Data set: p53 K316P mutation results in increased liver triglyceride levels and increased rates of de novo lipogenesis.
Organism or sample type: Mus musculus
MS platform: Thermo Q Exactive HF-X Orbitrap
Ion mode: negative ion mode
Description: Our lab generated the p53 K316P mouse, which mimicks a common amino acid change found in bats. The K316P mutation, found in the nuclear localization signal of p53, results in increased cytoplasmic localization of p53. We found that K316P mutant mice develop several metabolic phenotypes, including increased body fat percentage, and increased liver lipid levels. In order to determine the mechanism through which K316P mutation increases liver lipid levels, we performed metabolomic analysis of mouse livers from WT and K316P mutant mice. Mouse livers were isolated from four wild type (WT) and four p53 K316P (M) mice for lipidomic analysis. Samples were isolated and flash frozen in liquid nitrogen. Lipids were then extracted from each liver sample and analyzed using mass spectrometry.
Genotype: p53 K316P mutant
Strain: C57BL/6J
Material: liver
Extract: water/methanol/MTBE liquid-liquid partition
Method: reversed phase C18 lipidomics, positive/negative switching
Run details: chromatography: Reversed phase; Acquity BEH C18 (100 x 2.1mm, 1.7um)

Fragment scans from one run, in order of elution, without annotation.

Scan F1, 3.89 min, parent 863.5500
60.986 -- 100
115.846 -- 37
203.867 -- 37
213.014 -- 71
302.233 -- 87
493.326 -- 48

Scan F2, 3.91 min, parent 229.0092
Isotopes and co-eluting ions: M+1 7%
229.009 -- 100

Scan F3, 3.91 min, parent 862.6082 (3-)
215.684 -- 100

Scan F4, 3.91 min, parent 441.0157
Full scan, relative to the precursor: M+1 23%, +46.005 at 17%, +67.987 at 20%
96.959 -- 11
110.970 -- 6
248.284 -- 4
441.016 -- 100

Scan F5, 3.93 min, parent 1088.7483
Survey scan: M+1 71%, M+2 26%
101.071 -- 25
138.996 -- 24
143.118 -- 55
155.082 -- 64
197.129 -- 100
256.204 -- 28
706.475 -- 26
740.051 -- 24
1072.113 -- 27
1088.752 -- 43

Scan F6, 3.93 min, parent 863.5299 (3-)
302.241 -- 100
435.022 -- 99

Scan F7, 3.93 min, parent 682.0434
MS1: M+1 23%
60.983 -- 37
60.986 -- 46
193.138 -- 29
219.902 -- 30
235.881 -- 34
295.890 -- 32
302.234 -- 43
338.414 -- 25
453.034 -- 100
682.049 -- 57

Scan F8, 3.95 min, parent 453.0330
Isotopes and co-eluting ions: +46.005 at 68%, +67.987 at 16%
108.054 -- 6
118.940 -- 7
143.010 -- 28
213.014 -- 50
255.233 -- 10
392.984 -- 11
453.034 -- 100

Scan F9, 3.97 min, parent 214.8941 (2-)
112.985 -- 29
122.893 -- 68
125.872 -- 31
128.995 -- 48
166.992 -- 87
186.897 -- 65
194.987 -- 100
195.006 -- 35
197.116 -- 34
217.167 -- 69

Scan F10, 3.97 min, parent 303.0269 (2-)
60.695 -- 12
129.534 -- 10
190.483 -- 9
202.211 -- 10
216.989 -- 18
217.335 -- 34
257.021 -- 100
262.993 -- 18
282.981 -- 27
286.596 -- 12

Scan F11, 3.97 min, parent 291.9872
77.964 -- 3
179.933 -- 2
228.025 -- 100
232.997 -- 2
241.851 -- 2
291.987 -- 98

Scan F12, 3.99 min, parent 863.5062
168.069 -- 26
173.197 -- 29
213.015 -- 100
232.865 -- 28

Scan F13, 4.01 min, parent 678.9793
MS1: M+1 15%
134.874 -- 25
166.991 -- 100
297.132 -- 19
537.328 -- 24

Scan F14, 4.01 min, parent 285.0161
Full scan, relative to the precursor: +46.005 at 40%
60.954 -- 8
97.903 -- 9
178.992 -- 12
216.989 -- 19
244.983 -- 13
257.021 -- 100
264.988 -- 39

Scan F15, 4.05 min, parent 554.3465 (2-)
60.904 -- 28
198.724 -- 13
199.857 -- 13
215.106 -- 100
269.249 -- 100
483.216 -- 15

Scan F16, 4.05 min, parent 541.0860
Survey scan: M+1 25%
128.027 -- 13
213.014 -- 92
218.958 -- 31
497.096 -- 100

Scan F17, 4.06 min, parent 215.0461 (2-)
60.860 -- 34
122.893 -- 77
125.872 -- 49
128.995 -- 25
157.862 -- 16
166.993 -- 70
167.008 -- 16
186.897 -- 82
194.987 -- 100
195.005 -- 27

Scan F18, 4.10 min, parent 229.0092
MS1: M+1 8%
188.996 -- 1
229.009 -- 100

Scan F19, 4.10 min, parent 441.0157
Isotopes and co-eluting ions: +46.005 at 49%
60.988 -- 11
73.064 -- 4
96.959 -- 6
181.828 -- 5
208.762 -- 5
302.234 -- 9
412.492 -- 5
441.016 -- 100

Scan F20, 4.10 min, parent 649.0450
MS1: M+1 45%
60.987 -- 16
157.951 -- 13
206.094 -- 13
213.070 -- 18
268.699 -- 15
272.137 -- 15
302.185 -- 25
435.021 -- 32
597.338 -- 15
649.043 -- 100

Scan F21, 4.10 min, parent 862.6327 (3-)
435.021 -- 100

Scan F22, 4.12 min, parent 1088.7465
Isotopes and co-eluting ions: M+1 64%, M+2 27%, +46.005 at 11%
143.118 -- 50
144.103 -- 38
155.082 -- 68
197.128 -- 100
256.202 -- 36
265.796 -- 38
282.182 -- 39
338.093 -- 37
888.693 -- 42
1088.743 -- 77

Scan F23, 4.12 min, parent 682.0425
60.986 -- 75
213.015 -- 51
291.115 -- 37
453.033 -- 100
527.827 -- 37
682.038 -- 50

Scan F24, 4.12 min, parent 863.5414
60.985 -- 82
213.014 -- 100
467.945 -- 38
507.081 -- 44
625.138 -- 38
685.520 -- 40
724.199 -- 40

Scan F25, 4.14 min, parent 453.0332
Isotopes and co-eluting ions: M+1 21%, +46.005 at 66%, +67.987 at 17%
60.986 -- 8
60.989 -- 12
143.010 -- 26
213.014 -- 42
239.011 -- 7
453.034 -- 100

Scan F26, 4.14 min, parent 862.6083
173.046 -- 53
213.015 -- 100
218.962 -- 97
402.070 -- 49
526.795 -- 53
581.888 -- 52

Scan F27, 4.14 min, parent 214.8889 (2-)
60.991 -- 33
99.962 -- 16
122.893 -- 89
125.872 -- 32
153.128 -- 18
166.992 -- 39
186.897 -- 76
194.987 -- 100
195.006 -- 22
197.117 -- 29

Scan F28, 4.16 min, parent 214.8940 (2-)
60.702 -- 26
122.893 -- 80
125.872 -- 50
128.995 -- 26
166.992 -- 86
186.896 -- 79
194.986 -- 100
195.005 -- 25
197.118 -- 26
217.161 -- 65

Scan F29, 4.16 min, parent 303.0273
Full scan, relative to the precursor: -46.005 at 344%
58.911 -- 9
77.956 -- 10
79.956 -- 16
181.197 -- 11
254.984 -- 14
257.021 -- 100
262.989 -- 14
282.978 -- 25

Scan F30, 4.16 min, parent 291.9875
60.986 -- 3
60.989 -- 3
118.085 -- 2
228.025 -- 94
291.987 -- 100

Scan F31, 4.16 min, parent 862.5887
60.985 -- 100
213.014 -- 80
742.172 -- 46

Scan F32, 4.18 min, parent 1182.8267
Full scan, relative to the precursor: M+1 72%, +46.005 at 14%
94.005 -- 75
148.113 -- 79
591.031 -- 100
703.556 -- 93

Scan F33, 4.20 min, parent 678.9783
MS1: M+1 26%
130.833 -- 21
166.992 -- 100
243.030 -- 23
485.540 -- 27

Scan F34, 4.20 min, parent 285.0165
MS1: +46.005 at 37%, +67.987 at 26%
216.988 -- 13
244.984 -- 16
257.021 -- 100
264.989 -- 20

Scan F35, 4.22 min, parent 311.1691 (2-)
60.708 -- 2
124.374 -- 1
150.386 -- 1
183.012 -- 9
184.019 -- 2
217.031 -- 4
250.994 -- 1
288.725 -- 1
290.987 -- 5
311.169 -- 100

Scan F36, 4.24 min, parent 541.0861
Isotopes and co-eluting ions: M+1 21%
60.901 -- 18
85.935 -- 10
102.916 -- 11
194.951 -- 11
195.023 -- 14
213.014 -- 93
215.094 -- 88
231.118 -- 10
302.231 -- 14
497.094 -- 100

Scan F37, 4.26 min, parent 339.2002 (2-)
60.727 -- 2
143.953 -- 2
173.053 -- 2
183.012 -- 9
216.678 -- 8
290.984 -- 2
298.994 -- 3
318.980 -- 4
335.901 -- 2
339.200 -- 100

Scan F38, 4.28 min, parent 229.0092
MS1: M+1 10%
229.009 -- 100

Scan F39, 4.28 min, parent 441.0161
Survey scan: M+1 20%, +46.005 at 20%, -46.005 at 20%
56.065 -- 4
76.004 -- 5
96.959 -- 6
413.276 -- 5
441.017 -- 100

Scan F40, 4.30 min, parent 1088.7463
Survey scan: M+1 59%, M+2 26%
143.117 -- 29
155.081 -- 28
186.124 -- 21
197.129 -- 41
353.230 -- 16
508.351 -- 19
737.529 -- 38
893.618 -- 59
932.649 -- 22
1088.743 -- 100

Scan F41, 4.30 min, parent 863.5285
108.061 -- 24
172.992 -- 22
213.013 -- 53
215.252 -- 100
302.232 -- 33

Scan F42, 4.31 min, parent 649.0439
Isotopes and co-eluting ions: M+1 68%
60.985 -- 40
102.901 -- 17
201.064 -- 17
435.022 -- 40
613.529 -- 20
649.045 -- 100

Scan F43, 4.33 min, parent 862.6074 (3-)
218.842 -- 100
218.866 -- 96
2373.350 -- 60

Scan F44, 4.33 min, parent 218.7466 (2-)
60.636 -- 33
61.812 -- 24
117.038 -- 22
132.990 -- 29
154.991 -- 30
170.987 -- 56
178.992 -- 44
190.990 -- 27
198.982 -- 100
198.999 -- 54

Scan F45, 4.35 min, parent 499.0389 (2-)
60.891 -- 18
60.988 -- 50
151.603 -- 18
165.132 -- 18
213.013 -- 23
246.319 -- 20
322.136 -- 24
404.758 -- 20
453.033 -- 100
473.452 -- 20

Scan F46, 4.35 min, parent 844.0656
60.985 -- 100
159.877 -- 45
255.758 -- 37
446.056 -- 48

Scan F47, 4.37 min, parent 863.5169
60.983 -- 42
60.986 -- 51
213.014 -- 100
219.075 -- 24
316.159 -- 23
380.989 -- 31
435.018 -- 26

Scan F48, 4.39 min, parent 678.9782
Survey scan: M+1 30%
52.971 -- 17
56.065 -- 21
61.970 -- 17
166.992 -- 100
311.911 -- 17
402.904 -- 19
544.358 -- 21

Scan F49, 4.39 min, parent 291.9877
77.964 -- 2
83.998 -- 2
158.125 -- 3
216.829 -- 11
228.025 -- 100
233.031 -- 2
291.987 -- 100

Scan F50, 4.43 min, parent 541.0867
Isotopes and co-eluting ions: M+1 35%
94.877 -- 11
139.160 -- 10
195.023 -- 13
209.163 -- 12
213.013 -- 73
497.095 -- 100

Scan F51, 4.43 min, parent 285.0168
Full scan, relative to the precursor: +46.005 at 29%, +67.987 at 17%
178.992 -- 9
216.989 -- 15
224.996 -- 7
232.011 -- 6
244.984 -- 27
256.013 -- 7
257.022 -- 100
264.987 -- 35

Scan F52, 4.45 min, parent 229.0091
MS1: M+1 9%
214.989 -- 1
229.009 -- 100

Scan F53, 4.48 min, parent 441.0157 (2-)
50.949 -- 5
60.741 -- 7
96.959 -- 6
144.251 -- 5
216.517 -- 25
307.291 -- 5
374.131 -- 5
389.213 -- 5
418.882 -- 5
441.017 -- 100

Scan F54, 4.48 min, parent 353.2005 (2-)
60.986 -- 5
60.989 -- 7
64.162 -- 4
64.706 -- 4
96.959 -- 39
161.590 -- 4
216.510 -- 7
302.188 -- 9
312.987 -- 8
353.201 -- 100

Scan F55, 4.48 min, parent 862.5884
60.984 -- 100
161.031 -- 37
213.015 -- 65
255.321 -- 43
302.191 -- 62
340.306 -- 43

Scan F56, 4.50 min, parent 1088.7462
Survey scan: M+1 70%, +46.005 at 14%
155.082 -- 26
197.130 -- 53
215.270 -- 100
238.257 -- 16
538.013 -- 16
579.835 -- 17
893.616 -- 32
965.613 -- 15
1088.752 -- 24

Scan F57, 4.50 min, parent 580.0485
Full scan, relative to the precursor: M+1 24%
216.064 -- 35
302.225 -- 8
367.035 -- 7
580.048 -- 100

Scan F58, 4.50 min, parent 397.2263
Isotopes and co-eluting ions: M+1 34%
94.000 -- 11
96.959 -- 34
216.054 -- 72
307.114 -- 12
344.362 -- 12
356.984 -- 12
397.227 -- 100

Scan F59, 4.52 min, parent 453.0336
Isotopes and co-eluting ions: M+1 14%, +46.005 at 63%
60.898 -- 8
60.989 -- 9
70.898 -- 8
72.980 -- 10
143.010 -- 28
177.810 -- 9
213.014 -- 69
453.035 -- 100

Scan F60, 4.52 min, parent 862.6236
60.986 -- 93
60.989 -- 50
71.086 -- 46
213.013 -- 100
237.170 -- 41
483.166 -- 58
774.156 -- 51
